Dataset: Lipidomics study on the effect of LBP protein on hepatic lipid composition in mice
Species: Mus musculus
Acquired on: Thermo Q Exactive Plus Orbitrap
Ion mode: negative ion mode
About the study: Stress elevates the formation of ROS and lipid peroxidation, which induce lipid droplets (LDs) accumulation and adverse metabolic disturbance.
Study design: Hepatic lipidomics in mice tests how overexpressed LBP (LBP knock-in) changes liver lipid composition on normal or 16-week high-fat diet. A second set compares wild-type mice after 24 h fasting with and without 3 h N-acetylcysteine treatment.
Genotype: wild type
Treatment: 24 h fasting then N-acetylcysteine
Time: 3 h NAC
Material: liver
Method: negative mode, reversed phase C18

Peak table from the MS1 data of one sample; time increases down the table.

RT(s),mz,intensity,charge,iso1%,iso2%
435,224.8911,7.2e4,-,-,-
435,208.6273,6.6e4,-,-,-
435,1102.5235,6.5e4,-,-,-
435,224.6471,5.5e4,-,-,-
437,966.5488,5.4e5,1,56,18
437,701.4277,3.2e5,1,37,-
437,1034.5361,1.8e5,1,55,-
437,632.4939,1.1e5,-,-,-
437,904.6012,1.1e5,-,-,-
437,956.5188,5.7e4,-,-,-
437,1046.4920,5.5e4,-,-,-
437,758.4835,5.4e4,-,-,-
438,839.5070,1.4e5,1,75,-
438,236.1052,1.4e5,-,-,-
438,710.4771,8.9e4,-,-,-
438,804.5197,6.5e4,-,-,-
440,760.4926,5.6e5,1,49,-
440,1135.7099,3.6e5,1,77,31
440,810.5068,3.3e5,1,66,-
440,816.5175,1.6e5,1,42,-
440,813.5397,1.2e5,-,-,-
440,685.5300,7.4e4,-,-,-
441,411.2207,3.2e5,1,25,-
441,456.2186,1.3e5,1,46,-
441,526.4474,1.0e5,-,-,-
441,440.2238,9.8e4,-,-,-
441,848.4494,7.9e4,-,-,-
441,361.1632,7.2e4,-,-,-
441,223.1336,6.7e4,-,-,-
441,828.4803,5.7e4,-,-,-
442,984.5205,3.5e5,1,51,18
442,437.2365,2.7e5,1,29,-
442,212.1363,1.9e5,2,15,-
442,482.2339,1.5e5,1,38,-
442,1052.5085,1.4e5,1,53,-
442,788.5231,1.3e5,1,68,-
442,838.5163,1.2e5,-,-,-
442,212.3871,9.3e4,-,-,-
442,992.5646,9.0e4,-,-,-
442,871.5486,8.9e4,-,-,-
442,1652.0923,8.4e4,1,95,-
442,906.5044,8.2e4,-,-,-
442,212.1427,8.1e4,-,-,-
442,731.4872,7.8e4,-,-,-
442,978.5026,7.4e4,-,-,-
442,1120.4964,6.4e4,-,-,-
442,466.2387,6.3e4,-,-,-
444,746.5071,1.1e5,-,-,-
444,786.5029,9.6e4,-,-,-
444,749.5492,7.5e4,-,-,-
444,499.3797,5.9e4,-,-,-
446,925.5076,6.9e5,1,52,-
446,734.4772,6.5e5,1,55,-
446,806.4980,6.5e5,1,65,-
446,748.5132,3.0e5,1,42,-
446,831.5034,1.9e5,-,-,-
448,214.3798,3.1e5,-,-,-
448,1010.5374,2.1e5,-,-,-
448,214.6307,1.6e5,-,-,-
448,214.3862,1.4e5,-,-,-
449,1119.7156,7.0e5,1,79,-
449,790.5033,6.6e5,1,43,17
449,1687.0814,3.8e5,1,108,48
449,948.5617,3.7e5,1,56,-
449,790.5402,2.7e5,1,48,-
449,1772.1093,1.7e5,1,87,-
449,812.5476,1.4e5,-,-,-
449,221.1543,1.1e5,-,-,-
451,218.8909,6.9e5,-,-,-
451,814.5405,6.6e5,1,52,-
451,218.6470,5.5e5,2,16,-
451,736.4928,4.7e5,1,51,-
451,864.5332,3.7e5,1,40,24
451,218.8978,2.9e5,-,-,-
451,768.4989,2.7e5,-,-,-
451,294.1790,1.7e5,-,-,-
451,243.1599,1.1e5,-,-,-
451,213.1128,1.1e5,-,-,-
451,248.9805,6.3e4,-,-,-
451,522.4075,5.8e4,-,-,-
452,804.5230,1.5e5,-,-,-
452,225.1128,1.0e5,-,-,-
452,221.1179,9.5e4,-,-,-
452,891.5500,8.8e4,-,-,-
452,291.0411,7.7e4,-,-,-
452,209.0815,6.2e4,-,-,-
454,819.5190,6.1e5,1,62,-
454,821.5320,4.4e5,-,-,-
454,301.2248,2.6e5,-,-,-
454,1591.0574,1.7e5,-,-,-
454,1004.5201,1.3e5,1,61,-
454,223.0972,6.0e4,-,-,-
454,234.1578,5.5e4,-,-,-
455,797.5345,3.5e5,-,-,-
455,828.4804,3.0e5,-,-,-
455,1713.0958,2.2e5,1,115,-
455,816.5177,1.8e5,-,-,-
455,818.5557,1.3e5,-,-,-
455,1654.1067,8.9e4,1,136,-
455,202.6275,8.5e4,-,-,-
455,229.0251,7.5e4,-,-,-
456,231.9313,8.1e5,-,-,-
456,918.5501,7.8e5,1,67,18
456,951.5229,4.7e5,1,51,-
456,220.8837,2.7e5,-,-,-
456,521.4035,1.6e5,-,-,-
456,221.1346,1.4e5,-,-,-
456,423.3482,1.4e5,-,-,-
456,1011.5406,1.3e5,-,-,-
456,390.8701,1.2e5,-,-,-
456,1019.5102,8.0e4,-,-,-
456,239.1287,7.0e4,-,-,-
456,206.1367,6.9e4,-,-,-
456,881.5176,6.0e4,-,-,-
458,397.3323,3.8e5,-,-,-
458,216.9967,1.5e5,-,-,-
458,1664.0836,1.4e5,-,-,-
458,916.5325,1.4e5,-,-,-
458,232.9315,1.1e5,-,-,-
458,457.3170,6.2e4,-,-,-
458,212.1368,6.0e4,-,-,-
458,338.1971,5.5e4,-,-,-
459,901.5070,3.1e5,1,46,-
459,842.5173,1.8e5,1,42,-
459,208.3797,1.5e5,-,-,-
459,208.6310,7.6e4,-,-,-
459,207.1385,7.0e4,-,-,-
459,1078.5237,6.1e4,-,-,-
459,229.1079,6.0e4,-,-,-
459,612.3312,5.8e4,-,-,-
459,257.1756,5.4e4,-,-,-
460,832.5141,4.0e5,-,-,-
460,892.5323,2.5e5,1,50,-
460,829.4839,9.2e4,-,-,-
460,749.5178,8.1e4,-,-,-
460,271.1915,5.7e4,-,-,-
460,255.1601,5.1e4,-,-,-
460,272.2311,5.0e4,-,-,-
462,719.4871,3.1e5,1,42,-
462,256.9549,6.9e4,-,-,-
462,379.1584,5.1e4,-,-,-
463,950.5918,1.5e5,-,-,-
463,905.5343,1.2e5,-,-,-
463,381.1736,5.7e4,-,-,-
465,1189.7562,5.2e5,1,81,-
465,895.5339,3.1e5,1,58,-
465,927.5235,3.0e5,1,41,-
465,710.4780,1.3e5,-,-,-
465,923.5031,7.9e4,-,-,-
466,868.5323,4.6e5,-,-,-
466,782.4985,3.9e5,1,53,-
466,257.9389,1.0e5,-,-,-
466,807.5397,7.7e4,-,-,-
467,1543.0570,2.8e5,1,42,-
467,790.5108,2.3e5,-,-,-
467,766.5024,1.8e5,-,-,-
467,765.5772,1.8e5,-,-,-
467,740.5239,1.4e5,-,-,-
467,201.1127,1.2e5,-,-,-
467,280.2361,6.4e4,-,-,-
469,886.4339,4.7e5,1,61,-
469,301.2250,3.0e5,-,-,-
469,916.4668,1.1e5,-,-,-
469,216.0066,1.1e5,-,-,-
469,557.4580,7.4e4,-,-,-
469,229.9370,5.2e4,-,-,-
470,795.5184,8.2e5,1,52,-
470,918.5483,6.9e5,1,58,-
470,212.6401,5.1e5,2,15,-
470,1656.1207,3.2e5,1,107,-
470,212.8910,2.6e5,-,-,-
470,764.5233,2.6e5,1,37,-
470,212.6467,2.3e5,2,26,-
470,1566.0518,1.3e5,-,-,-
470,212.8973,1.3e5,-,-,-
470,709.4822,7.9e4,-,-,-
470,808.5496,7.7e4,-,-,-
471,1542.0528,2.3e5,-,-,-
471,1606.1032,1.7e5,1,69,-
471,201.0764,1.1e5,-,-,-
471,200.1417,9.7e4,-,-,-
471,206.1368,7.0e4,-,-,-
473,301.2191,2.5e5,-,-,-
473,200.1363,1.6e5,-,-,-
473,1618.0848,9.0e4,-,-,-
473,200.3875,8.4e4,-,-,-
474,944.5633,2.5e5,-,-,-
474,922.4843,1.6e5,-,-,-
474,782.5349,1.3e5,-,-,-
474,277.1443,8.5e4,-,-,-
474,221.1178,7.9e4,-,-,-
476,823.5501,5.0e5,-,-,-
476,808.5114,2.3e5,1,61,-
476,344.1356,6.7e4,-,-,-
476,271.1913,6.2e4,-,-,-
477,813.4903,5.5e5,1,50,-
477,686.4778,2.4e5,1,36,-
477,869.5346,1.5e5,-,-,-
477,923.5002,8.7e4,-,-,-
477,257.1757,5.3e4,-,-,-
